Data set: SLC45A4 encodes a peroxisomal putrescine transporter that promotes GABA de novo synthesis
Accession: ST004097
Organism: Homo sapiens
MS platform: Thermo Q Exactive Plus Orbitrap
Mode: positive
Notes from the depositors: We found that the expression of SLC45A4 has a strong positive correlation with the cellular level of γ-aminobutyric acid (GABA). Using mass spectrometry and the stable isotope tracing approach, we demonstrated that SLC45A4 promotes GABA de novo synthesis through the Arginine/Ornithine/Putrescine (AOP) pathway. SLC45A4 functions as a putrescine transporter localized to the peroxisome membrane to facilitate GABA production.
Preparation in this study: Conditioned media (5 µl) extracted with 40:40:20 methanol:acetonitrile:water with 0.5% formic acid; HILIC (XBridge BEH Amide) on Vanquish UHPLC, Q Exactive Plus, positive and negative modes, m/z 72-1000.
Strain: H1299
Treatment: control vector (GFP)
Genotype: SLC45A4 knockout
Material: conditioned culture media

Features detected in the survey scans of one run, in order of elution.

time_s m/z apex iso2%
273 282.155 5.8e4 -
273 496.304 5.8e4 -
273 230.175 5.2e4 -
273 295.158 4.7e4 -
273 357.088 2.4e5 -
273 363.228 6.5e4 -
273 379.070 6.1e4 -
274 289.101 5.8e4 -
274 213.160 4.3e4 -
274 550.914 1.3e5 -
274 574.912 1.2e5 -
274 619.883 8.0e4 -
274 574.942 8.0e4 -
274 605.867 7.9e4 -
274 562.895 7.5e4 -
274 567.941 7.4e4 -
274 601.946 6.3e4 -
274 643.929 5.7e4 -
274 533.886 5.1e4 -
274 601.922 5.1e4 -
274 237.169 4.3e4 -
274 581.919 1.6e5 -
275 153.077 4.4e4 -
276 366.140 7.8e4 -
277 573.912 5.1e4 -
277 179.057 4.7e4 -
277 588.959 2.4e5 -
277 612.941 9.0e4 -
277 593.938 6.8e4 -
277 657.945 5.7e4 -
277 478.860 7.2e4 -
277 512.895 4.5e4 -
278 420.279 1.3e5 -
279 262.113 4.2e4 -
281 276.003 4.9e4 -
282 152.054 1.5e5 -
282 680.480 4.3e4 -
282 526.875 6.7e4 -
282 586.907 5.1e4 -
283 583.896 2.2e5 -
283 550.914 1.8e5 -
283 612.942 1.5e5 -
283 581.919 1.0e5 -
283 567.942 1.0e5 -
283 668.822 4.4e4 -
283 199.039 4.3e4 -
283 600.923 2.3e5 -
283 564.890 1.9e5 -
283 523.863 1.5e5 -
283 478.860 8.9e4 -
283 533.885 8.8e4 -
283 611.945 7.6e4 -
283 610.931 6.4e4 -
283 495.869 6.1e4 -
283 573.912 5.7e4 -
283 543.902 4.7e4 -
283 619.882 7.9e4 -
283 586.964 5.4e4 -
284 220.118 1.5e5 -
284 565.892 4.6e4 -
284 395.239 4.4e4 -
284 226.129 1.6e5 -
284 104.053 1.4e5 -
284 242.100 8.9e4 -
284 536.885 7.2e4 -
284 385.279 4.3e4 -
285 593.938 8.8e4 -
285 657.945 7.5e4 -
285 512.896 7.0e4 -
285 376.102 6.0e4 -
285 201.976 5.5e4 -
285 459.304 4.4e4 -
285 595.915 7.9e4 -
285 309.127 6.5e4 -
285 556.886 5.2e4 -
286 296.171 4.3e4 -
286 148.043 8.3e4 -
287 397.081 5.3e4 -
287 307.111 8.9e4 -
287 102.038 1.2e5 -
288 187.058 8.4e4 -
289 144.102 1.4e5 -
289 227.992 1.1e5 -
290 229.987 4.6e4 -
291 133.983 1.7e5 -
291 120.056 4.7e4 -
292 591.938 1.6e5 -
292 574.912 1.3e5 -
292 567.941 4.9e4 -
292 478.860 4.9e4 -
292 580.910 4.8e4 -
292 611.945 4.4e4 -
292 573.912 4.3e4 -
292 595.935 1.2e5 -
292 619.882 4.4e4 -
294 279.074 4.8e4 -
294 342.239 4.5e4 -
295 269.016 1.2e5 -
295 230.989 1.0e5 -
295 254.005 1.6e5 -
